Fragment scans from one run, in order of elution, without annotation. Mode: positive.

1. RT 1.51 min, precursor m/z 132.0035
86.096 [100]
72.937 [57]
122.019 [49]
113.964 [38]
90.948 [29]
99.003 [22]
108.958 [9]
97.008 [8]
125.961 [8]
88.004 [6]
88.023 [5]
107.950 [5]
69.070 [5]
71.930 [4]
87.004 [3]
90.903 [3]
89.002 [3]
84.960 [3]
98.007 [3]
56.965 [3]
97.028 [3]
89.940 [2]
72.081 [2]
87.044 [2]
115.964 [2]
79.018 [1]
90.055 [1]
60.045 [1]

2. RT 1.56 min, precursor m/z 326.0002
223.028 [100]
302.984 [50]
247.119 [47]
241.038 [45]
320.995 [28]
274.907 [17]
205.017 [17]
240.834 [5]
244.922 [4]
134.048 [4]
254.730 [4]
66.891 [4]
51.975 [3]

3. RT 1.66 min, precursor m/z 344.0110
223.028 [100]
302.985 [67]
320.995 [56]
241.038 [41]
205.017 [12]
232.928 [6]
89.060 [6]
181.190 [5]
56.907 [4]

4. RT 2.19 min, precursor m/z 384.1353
297.066 [100]
192.056 [29]
191.049 [15]
212.105 [7]
281.071 [5]
310.097 [4]
340.146 [4]
325.120 [4]
296.974 [4]
334.725 [3]
298.066 [3]
265.136 [3]
156.799 [3]
311.267 [3]
96.014 [3]

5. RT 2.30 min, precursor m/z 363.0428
353.059 [100]
363.043 [53]
335.048 [27]
208.039 [25]
226.050 [12]
354.061 [10]
317.037 [8]
84.960 [8]
198.056 [6]
180.044 [3]
271.088 [3]
232.928 [3]
68.962 [2]
117.157 [2]
51.978 [1]

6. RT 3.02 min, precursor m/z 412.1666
325.098 [100]
192.056 [43]
191.049 [17]
338.129 [15]
412.167 [11]
326.101 [11]
309.103 [9]
353.153 [5]
368.178 [3]
240.136 [3]
140.068 [3]
352.145 [2]
309.301 [2]
153.986 [2]

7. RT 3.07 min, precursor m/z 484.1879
397.119 [100]
191.049 [65]
277.062 [23]
484.187 [18]
261.068 [7]
192.056 [7]
398.123 [7]
134.999 [6]
312.155 [6]
102.092 [6]
381.122 [5]
379.110 [5]
231.058 [4]
189.881 [4]

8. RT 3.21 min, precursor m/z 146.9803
123.964 [100]
124.015 [58]
64.928 [15]
84.960 [13]
122.019 [11]
142.026 [9]
88.953 [8]
105.954 [8]
97.008 [7]
128.071 [5]
146.981 [5]
84.045 [5]
102.970 [4]
83.013 [4]
123.023 [4]
83.049 [4]
81.034 [4]
118.065 [4]
84.081 [4]
56.965 [4]
111.044 [3]
120.981 [3]
106.963 [3]
72.081 [2]
110.060 [2]
130.086 [2]
121.966 [2]
120.024 [1]

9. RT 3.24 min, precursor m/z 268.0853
245.070 [100]
263.080 [53]
227.059 [45]
209.116 [5]
202.107 [4]
105.033 [4]
99.044 [4]
125.059 [3]
165.091 [3]
84.960 [3]
209.029 [3]
153.090 [3]
69.034 [3]

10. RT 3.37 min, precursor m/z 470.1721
383.104 [100]
191.049 [28]
367.108 [27]
192.057 [20]
396.133 [18]
384.106 [7]
298.141 [7]
86.096 [6]
145.988 [5]
470.173 [5]
160.927 [4]
152.944 [4]

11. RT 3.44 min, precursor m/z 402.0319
379.016 [100]
361.005 [22]
299.058 [16]
317.069 [12]
380.018 [10]
397.025 [7]
213.007 [4]
333.064 [3]
362.008 [2]
402.031 [2]
232.928 [2]
250.939 [1]
197.012 [1]
315.055 [1]

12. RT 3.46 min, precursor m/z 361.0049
299.058 [100]
265.083 [90]
317.070 [46]
361.004 [26]
232.124 [24]
263.169 [22]
118.871 [21]
250.943 [20]
152.859 [19]
68.998 [17]
93.964 [17]

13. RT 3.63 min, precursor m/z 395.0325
385.049 [100]
367.038 [60]
370.026 [10]
386.052 [9]
349.028 [7]
395.033 [5]
140.068 [5]
368.041 [3]
390.055 [2]
352.013 [2]
355.044 [1]
286.916 [1]

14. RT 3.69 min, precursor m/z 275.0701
211.028 [100]
229.038 [61]
232.929 [22]
149.060 [20]
210.950 [18]
167.001 [18]
208.027 [14]
228.961 [14]
252.054 [13]
234.045 [12]
84.960 [12]
250.940 [11]
121.065 [9]
119.049 [5]
246.045 [5]
70.066 [5]
193.017 [5]
159.100 [4]
229.995 [4]
251.017 [4]
81.070 [4]
204.934 [4]
166.003 [3]
176.938 [3]
165.000 [3]
99.987 [3]
253.049 [3]
189.043 [3]

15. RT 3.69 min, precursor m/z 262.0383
211.028 [100]
229.038 [61]
90.977 [26]
240.061 [24]
119.049 [11]
217.046 [10]
193.017 [9]
84.960 [4]
56.965 [4]
239.023 [3]
215.022 [2]
234.044 [2]
213.963 [2]

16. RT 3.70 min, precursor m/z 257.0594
211.028 [100]
229.038 [55]
140.068 [19]
193.017 [8]
56.965 [8]
119.049 [5]
234.044 [5]
232.928 [3]
212.032 [3]
84.960 [3]
250.938 [3]
89.060 [2]
176.938 [2]
235.008 [2]
252.054 [2]
230.043 [1]
204.933 [1]

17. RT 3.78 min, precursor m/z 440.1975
353.130 [100]
192.057 [39]
191.050 [12]
366.160 [10]
364.821 [8]
224.969 [8]
327.339 [8]
187.038 [7]
127.975 [7]
78.887 [6]

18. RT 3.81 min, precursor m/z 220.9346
90.977 [100]
69.070 [16]
174.985 [15]
202.122 [9]
119.049 [7]
198.002 [4]
69.034 [3]
175.028 [2]
85.065 [2]
120.860 [2]
121.066 [2]
141.021 [2]

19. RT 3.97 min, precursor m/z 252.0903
247.085 [100]
229.075 [40]
203.096 [29]
56.965 [11]
221.105 [11]
80.948 [10]
59.050 [5]
248.089 [4]
184.870 [3]
93.070 [3]
185.031 [3]
211.063 [3]
178.810 [2]
141.026 [2]
125.098 [2]
121.066 [2]

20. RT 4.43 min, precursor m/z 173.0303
150.014 [100]
122.019 [60]
132.004 [16]
99.003 [12]
148.977 [10]
130.039 [6]
149.941 [5]
130.966 [3]
72.081 [3]
125.961 [2]
97.008 [2]
86.096 [2]
104.008 [2]
173.030 [2]
90.903 [1]

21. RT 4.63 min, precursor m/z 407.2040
407.204 [100]
132.077 [28]
353.245 [5]
221.118 [4]
90.977 [4]
169.212 [2]
334.072 [2]
220.934 [2]
121.148 [2]
50.937 [2]

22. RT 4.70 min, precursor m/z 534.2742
465.252 [100]
447.243 [39]
146.982 [27]
351.251 [21]
511.259 [15]
429.233 [13]
86.096 [13]
475.243 [12]
466.256 [11]
483.264 [11]
493.247 [10]
448.246 [4]
411.218 [3]
352.252 [3]
262.922 [3]
286.949 [2]
166.015 [2]
430.234 [2]
97.119 [2]
78.008 [2]
87.906 [2]
55.930 [1]

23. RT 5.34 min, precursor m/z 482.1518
409.064 [100]
99.026 [36]
353.001 [26]
465.124 [15]
329.097 [13]
197.003 [7]
410.066 [7]
80.948 [6]
273.034 [5]
90.977 [5]
140.069 [4]
57.070 [4]
290.209 [4]
256.213 [4]
311.022 [3]
80.008 [2]

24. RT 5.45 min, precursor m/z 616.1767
616.177 [100]
557.164 [49]
498.148 [12]
59.050 [12]
558.165 [11]
117.091 [2]
499.156 [2]
484.136 [1]
278.783 [1]
175.132 [1]

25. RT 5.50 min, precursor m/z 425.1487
425.146 [100]
90.977 [76]
220.935 [74]
288.922 [27]
343.194 [10]
304.193 [6]

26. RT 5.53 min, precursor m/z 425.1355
425.137 [100]
90.977 [74]
220.935 [62]
288.921 [20]
343.195 [19]
357.316 [5]
326.953 [4]

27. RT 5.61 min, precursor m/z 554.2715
140.068 [100]
244.912 [33]
226.901 [31]
90.976 [16]
220.936 [12]
508.172 [11]
288.921 [9]
469.546 [9]
417.306 [9]
53.942 [8]
153.969 [7]
122.911 [7]
143.167 [7]
64.978 [7]
139.175 [6]

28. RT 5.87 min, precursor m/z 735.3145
379.152 [100]
184.073 [47]
380.157 [11]
86.096 [7]
185.076 [2]
104.107 [2]
125.000 [1]
387.456 [1]
418.763 [1]
504.207 [1]
298.781 [1]
349.247 [1]
349.196 [1]

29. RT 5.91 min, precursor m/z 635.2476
473.198 [100]
455.185 [25]
172.952 [10]
474.198 [10]
228.979 [8]
210.969 [7]
635.238 [6]
337.206 [6]
140.843 [5]
184.074 [5]
583.331 [5]
202.126 [5]
84.963 [5]
154.941 [5]
104.107 [4]
113.013 [4]
79.903 [4]

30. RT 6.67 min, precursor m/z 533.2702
104.992 [100]
367.222 [21]
465.284 [16]
135.003 [11]
104.107 [10]
116.992 [9]
195.003 [4]
427.241 [4]
397.233 [4]
325.211 [3]
339.228 [3]
331.926 [3]
362.939 [2]
435.937 [2]
176.992 [2]
63.018 [2]

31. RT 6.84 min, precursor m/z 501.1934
473.197 [100]
455.190 [29]
228.978 [25]
172.952 [24]
337.205 [13]
210.968 [12]
474.199 [10]
140.068 [8]
390.432 [7]
400.288 [7]
147.023 [6]

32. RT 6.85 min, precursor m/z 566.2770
477.228 [100]
520.271 [49]
172.952 [28]
226.953 [25]
210.968 [22]
90.977 [22]
228.979 [16]
495.238 [15]
154.941 [9]
158.964 [8]
215.995 [8]
190.963 [7]
197.984 [7]
478.233 [6]
299.144 [5]
268.770 [4]
104.107 [4]
337.368 [4]
88.898 [3]

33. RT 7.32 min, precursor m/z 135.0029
71.029 [100]
100.006 [63]
91.001 [63]
80.035 [33]
121.957 [28]
83.038 [16]
107.049 [11]
64.928 [9]

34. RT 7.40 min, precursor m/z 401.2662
401.267 [100]
129.988 [13]
339.223 [5]
86.097 [5]
90.976 [4]
340.224 [4]
125.000 [3]
128.953 [2]
372.175 [2]
62.982 [2]
226.001 [2]
213.185 [2]
135.003 [2]
72.964 [2]
79.060 [2]
173.817 [2]
58.090 [2]
54.927 [2]

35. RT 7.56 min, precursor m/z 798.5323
184.073 [100]
86.096 [20]
185.077 [10]
162.956 [9]
125.000 [5]
146.982 [5]
60.081 [1]
739.465 [1]
87.100 [1]
186.077 [1]

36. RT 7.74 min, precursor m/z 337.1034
337.103 [100]
184.073 [47]
250.253 [28]
184.888 [11]
171.879 [5]
56.957 [4]
79.103 [4]

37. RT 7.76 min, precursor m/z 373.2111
373.212 [100]
90.977 [13]
158.964 [1]
178.026 [1]
55.024 [1]

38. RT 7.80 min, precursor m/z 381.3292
381.330 [100]
129.048 [17]
145.043 [14]
363.317 [7]
317.159 [4]
90.977 [3]
365.299 [2]
184.890 [2]
174.990 [2]
335.175 [2]
301.218 [2]
62.900 [1]

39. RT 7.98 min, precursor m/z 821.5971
184.073 [100]
146.982 [29]
86.097 [27]
125.000 [6]
185.077 [3]
204.947 [2]
71.086 [2]
162.956 [2]
81.070 [2]
128.149 [2]
136.123 [2]
256.221 [2]
64.978 [2]
112.859 [2]
96.092 [1]
51.024 [1]

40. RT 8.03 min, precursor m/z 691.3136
691.313 [100]
184.073 [91]
185.077 [11]
181.026 [7]
86.096 [6]
421.179 [4]
125.000 [4]
289.322 [4]
479.576 [4]
435.901 [3]
361.917 [3]
363.669 [3]
411.316 [3]

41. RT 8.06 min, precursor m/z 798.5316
184.073 [100]
86.096 [22]
185.077 [13]
162.956 [7]
125.000 [7]
146.982 [4]
186.078 [3]
60.081 [3]

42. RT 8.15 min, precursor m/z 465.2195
397.233 [100]
325.211 [44]
398.236 [14]
326.215 [3]
86.096 [2]
180.965 [2]
90.977 [2]
244.814 [1]
64.892 [1]

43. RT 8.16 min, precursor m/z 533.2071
397.233 [100]
325.211 [32]
398.237 [12]
397.181 [3]
326.214 [3]
90.977 [3]
217.038 [3]
250.168 [2]
105.070 [2]
79.999 [2]
65.892 [2]

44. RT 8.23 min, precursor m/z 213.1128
213.113 [100]
88.076 [40]
84.960 [4]
145.043 [4]
141.885 [4]
151.943 [3]
67.008 [3]
75.951 [3]

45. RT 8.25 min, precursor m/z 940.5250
146.982 [100]
86.097 [62]
621.486 [27]
745.477 [11]
804.549 [6]
57.070 [5]
95.086 [4]
81.070 [4]
842.345 [4]
135.117 [4]
533.694 [4]
83.086 [4]
71.086 [3]
155.168 [3]
91.054 [3]
97.101 [3]
75.964 [3]

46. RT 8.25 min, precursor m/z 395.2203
331.177 [100]
189.006 [79]
349.188 [76]
174.990 [62]
173.011 [55]
177.005 [47]
116.972 [34]
313.166 [33]
116.984 [31]
187.027 [28]
158.995 [27]
131.000 [24]
145.016 [24]
185.011 [23]
203.022 [21]
367.199 [19]
199.027 [17]
191.022 [16]
195.068 [15]
143.001 [14]
209.083 [13]
157.016 [12]
181.052 [11]
332.180 [11]
170.995 [7]
167.037 [7]
243.089 [6]
213.042 [6]

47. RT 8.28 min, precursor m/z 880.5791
184.073 [100]
86.097 [29]
283.018 [21]
146.982 [21]
104.107 [4]
305.981 [4]
125.000 [4]
81.070 [4]
685.430 [3]
448.131 [3]
95.085 [3]
812.125 [3]
93.070 [3]
67.055 [3]
436.225 [3]
60.081 [2]
115.038 [2]
64.985 [2]

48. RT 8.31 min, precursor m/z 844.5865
184.073 [100]
86.096 [60]
146.982 [48]
91.055 [5]
69.070 [5]
622.039 [5]
81.070 [4]
564.467 [4]
126.056 [4]
125.000 [4]
145.151 [3]
162.955 [3]

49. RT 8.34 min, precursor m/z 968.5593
146.982 [100]
86.097 [65]
649.513 [10]
824.036 [8]
446.011 [8]
71.073 [7]
55.039 [7]

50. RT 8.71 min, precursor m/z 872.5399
146.982 [100]
86.097 [75]
621.485 [25]
184.073 [12]
313.273 [10]
804.551 [9]
745.479 [8]
162.956 [8]
622.491 [8]
95.086 [4]
71.086 [4]
91.054 [4]
81.070 [4]
57.070 [4]
527.720 [2]
67.055 [2]
93.054 [2]
109.101 [2]
149.899 [2]
71.073 [2]
83.086 [2]
307.375 [2]
125.162 [2]
